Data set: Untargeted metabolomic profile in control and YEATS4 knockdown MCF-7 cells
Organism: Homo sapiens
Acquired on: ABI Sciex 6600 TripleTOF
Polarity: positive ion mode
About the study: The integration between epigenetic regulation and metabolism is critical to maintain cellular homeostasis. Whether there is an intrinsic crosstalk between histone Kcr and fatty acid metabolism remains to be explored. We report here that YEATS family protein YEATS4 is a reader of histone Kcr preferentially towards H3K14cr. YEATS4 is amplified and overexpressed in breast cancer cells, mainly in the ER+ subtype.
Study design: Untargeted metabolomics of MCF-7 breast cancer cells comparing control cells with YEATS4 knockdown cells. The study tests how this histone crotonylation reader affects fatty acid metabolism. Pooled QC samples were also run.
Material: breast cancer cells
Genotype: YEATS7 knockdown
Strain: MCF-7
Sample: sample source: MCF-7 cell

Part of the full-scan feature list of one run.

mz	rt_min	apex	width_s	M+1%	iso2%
727.152	7.32	1.6e3	6	-	-
120.069	7.32	1.4e3	11	-	-
583.173	7.33	1.1e4	5	26	12
547.270	7.33	5.1e3	4	24	-
418.221	7.33	2.8e3	4	-	-
273.047	7.33	1.9e3	7	-	-
390.214	7.33	1.4e3	5	-	-
219.013	7.33	1.3e3	8	-	-
735.937	7.34	2.4e3	11	88	-
546.284	7.34	1.6e3	4	-	-
576.322	7.34	1.5e3	6	-	-
653.180	7.36	2.2e3	6	38	-
116.074	7.37	1.6e3	13	-	-
250.102	7.39	3.3e3	10	-	-
298.108	7.39	1.9e3	21	16	-
316.187	7.39	1.3e3	7	40	-
747.283	7.40	2.3e3	3	-	-
372.238	7.40	2.2e3	12	28	-
294.171	7.40	1.7e3	7	29	-
419.205	7.40	1.5e3	3	-	-
246.118	7.40	1.4e3	6	-	-
236.158	7.41	9.3e3	8	27	-
497.135	7.41	3.4e3	3	-	-
471.311	7.41	2.7e3	10	28	-
755.773	7.41	2.2e3	3	114	-
1133.659	7.41	2.1e3	3	-	-
976.449	7.41	1.6e3	3	-	-
993.267	7.41	1.5e3	4	56	-
1134.162	7.41	1.3e3	3	-	-
306.087	7.43	3.7e3	16	-	-
619.330	7.43	3.0e3	4	39	-
749.313	7.43	2.6e3	4	46	-
613.183	7.43	2.4e3	20	-	-
771.296	7.43	1.9e3	4	44	-
433.221	7.43	1.9e3	3	28	-
1004.531	7.43	1.8e3	3	96	-
606.108	7.44	5.1e3	3	21	-
444.049	7.44	5.0e3	3	-	-
762.311	7.44	4.3e3	4	34	-
362.100	7.44	3.1e3	9	20	-
857.461	7.44	2.1e3	4	-	-
784.292	7.44	1.8e3	4	-	-
136.935	7.44	1.6e3	12	-	-
571.212	7.44	1.5e3	3	-	-
718.080	7.44	1.3e3	3	81	-
413.058	7.44	1.3e3	9	-	-
250.997	7.45	5.0e3	34	-	-
142.031	7.45	3.7e3	10	-	-
857.212	7.45	1.9e3	4	69	-
470.162	7.47	3.0e3	13	-	-
733.876	7.47	2.8e3	3	-	-
252.117	7.47	1.3e3	13	-	-
634.134	7.48	8.3e3	5	26	11
235.643	7.48	5.7e3	6	-	-
389.119	7.48	3.1e3	11	-	-
470.279	7.48	1.8e3	7	-	-
650.108	7.48	1.3e3	4	-	-
225.023	7.50	1.7e3	4	-	-
332.087	7.50	1.6e3	6	-	-
127.042	7.51	2.3e3	4	-	-
261.047	7.52	7.5e3	6	-	-
169.139	7.52	2.4e3	44	-	-
310.213	7.52	1.7e3	31	-	-
286.099	7.54	6.2e3	4	-	-
340.037	7.54	3.9e3	8	29	-
809.049	7.55	1.3e4	3	-	-
722.091	7.55	9.4e3	4	27	-
619.015	7.55	7.6e3	3	26	-
1183.111	7.55	6.3e3	3	-	-
826.075	7.55	4.9e3	3	-	-
307.045	7.55	3.9e3	4	-	-
292.996	7.55	3.0e3	3	-	-
1179.166	7.55	2.7e3	3	-	-
803.145	7.55	2.6e3	4	-	-
736.108	7.55	1.3e3	4	-	-
264.060	7.56	8.1e3	6	-	-
786.127	7.56	3.7e3	6	44	21
1008.115	7.56	3.4e3	4	30	-
518.280	7.56	3.0e3	5	-	-
467.752	7.56	2.9e3	4	-	-
716.997	7.56	2.7e3	4	-	-
944.137	7.56	1.6e3	4	-	-
744.077	7.56	1.5e3	4	-	-
429.055	7.57	7.4e3	21	18	-
338.091	7.57	5.4e3	6	-	-
342.033	7.57	3.1e3	6	-	-
625.031	7.57	2.6e3	6	-	-
947.218	7.57	2.4e3	6	-	-
120.105	7.57	2.3e3	17	-	-
261.263	7.57	2.1e3	5	-	-
766.145	7.57	1.9e3	4	-	-
555.122	7.57	1.6e3	4	-	-
802.087	7.57	1.4e3	4	-	-
180.095	7.58	3.1e3	4	-	-
536.187	7.58	2.3e3	8	-	-
969.203	7.58	2.1e3	4	-	-
184.924	7.58	1.9e3	6	-	-
808.104	7.58	1.8e3	4	-	-
795.233	7.58	1.5e3	6	-	-
587.241	7.59	4.3e3	3	-	-
339.123	7.59	4.1e3	12	-	-
364.718	7.59	1.9e3	5	-	-
169.135	7.59	1.7e3	4	-	-
518.150	7.59	1.6e3	6	-	-
276.082	7.60	1.1e4	4	-	-
338.087	7.60	3.8e3	7	-	-
463.115	7.60	2.7e3	3	-	-
102.935	7.60	1.8e3	7	-	-
183.523	7.61	1.3e4	10	-	-
962.434	7.61	3.4e3	3	-	-
329.016	7.61	2.1e3	13	-	-
251.000	7.61	2.0e3	5	-	-
633.109	7.61	1.9e3	6	-	-
538.186	7.61	1.7e3	7	-	-
405.021	7.62	7.5e3	5	-	-
222.038	7.62	6.6e3	15	-	-
1031.837	7.62	2.0e3	2	103	-
370.164	7.62	1.6e3	2	-	-
759.260	7.62	1.5e3	11	-	-
465.124	7.62	1.5e3	8	-	-
169.139	7.63	2.8e3	8	-	-
244.050	7.63	2.4e3	12	-	-
391.299	7.63	1.7e3	22	-	-
568.159	7.63	1.7e3	7	-	-
684.231	7.63	1.4e3	9	-	-
469.173	7.63	1.4e3	15	-	-
294.590	7.63	1.4e3	5	-	-
282.052	7.64	7.2e3	15	-	-
146.986	7.64	5.5e3	12	-	-
353.136	7.64	3.4e3	10	-	-
261.048	7.64	2.5e3	2	-	-
536.182	7.64	2.3e3	4	-	-
237.205	7.64	2.0e3	55	-	-
177.962	7.64	1.6e3	6	-	-
102.093	7.64	1.6e3	4	-	-
289.057	7.64	1.6e3	2	-	-
519.152	7.64	1.3e3	6	-	-
320.010	7.64	4.7e3	4	-	-
395.092	7.64	2.9e3	8	-	-
551.232	7.64	2.8e3	5	-	-
430.058	7.64	2.3e3	5	-	-
794.209	7.64	1.7e3	10	-	-
445.132	7.64	1.3e3	4	-	-
389.138	7.65	1.1e4	12	19	-
80.976	7.65	6.2e3	12	-	-
342.029	7.65	3.1e3	12	-	-
395.086	7.65	2.6e3	6	-	-
339.120	7.66	3.8e3	6	-	-
366.036	7.66	3.5e3	15	-	-
187.087	7.66	3.4e3	16	-	-
767.234	7.66	3.3e3	3	-	-
911.986	7.66	3.2e3	3	-	-
371.330	7.66	2.8e3	94	-	-
487.119	7.66	2.6e3	9	-	-
573.213	7.66	1.4e3	5	-	-
796.225	7.66	1.4e3	6	-	-
847.228	7.66	1.4e3	7	-	-
611.124	7.67	7.2e3	13	-	-
606.140	7.67	3.5e3	2	-	-
124.092	7.67	2.6e3	5	-	-
789.215	7.67	2.0e3	3	-	-
645.353	7.67	1.9e3	2	-	-
280.175	7.67	1.4e3	4	-	-
330.083	7.67	1.4e3	5	-	-
327.020	7.67	1.4e3	7	-	-
550.226	7.68	8.5e3	8	-	-
450.035	7.68	4.6e3	16	26	-
422.057	7.68	3.3e3	6	-	-
417.991	7.68	2.5e3	12	-	-
338.093	7.68	1.6e3	3	-	-
847.216	7.68	1.5e3	10	-	-
333.076	7.68	1.3e3	14	-	-
320.009	7.69	4.9e3	9	-	-
610.209	7.69	1.8e3	14	-	-
591.131	7.69	1.8e3	9	-	-
633.117	7.69	1.7e3	7	-	-
610.084	7.69	1.3e3	11	-	-
446.099	7.70	7.0e3	2	-	-
607.194	7.70	6.5e3	3	-	-
295.071	7.70	3.8e3	2	-	-
451.160	7.70	2.7e3	15	-	-
518.155	7.70	2.3e3	4	-	-
811.439	7.70	1.5e3	5	-	-
196.959	7.70	1.5e3	10	-	-
438.724	7.71	1.2e4	3	-	-
876.440	7.71	3.5e3	3	-	-
629.172	7.71	3.5e3	3	-	-
547.150	7.71	1.6e3	6	-	-
462.076	7.71	1.4e3	7	-	-
406.034	7.71	1.4e3	5	-	-
234.917	7.71	1.4e3	12	-	-
537.185	7.71	1.4e3	6	-	-
259.124	7.71	1.4e3	7	-	-
104.110	7.72	1.1e4	15	-	-
1074.553	7.72	5.8e3	2	-	-
136.935	7.72	3.1e3	42	-	-
329.205	7.72	1.9e3	8	-	-
555.178	7.72	1.9e3	15	-	-
304.043	7.72	1.8e3	4	-	-
449.103	7.72	1.5e3	10	-	-
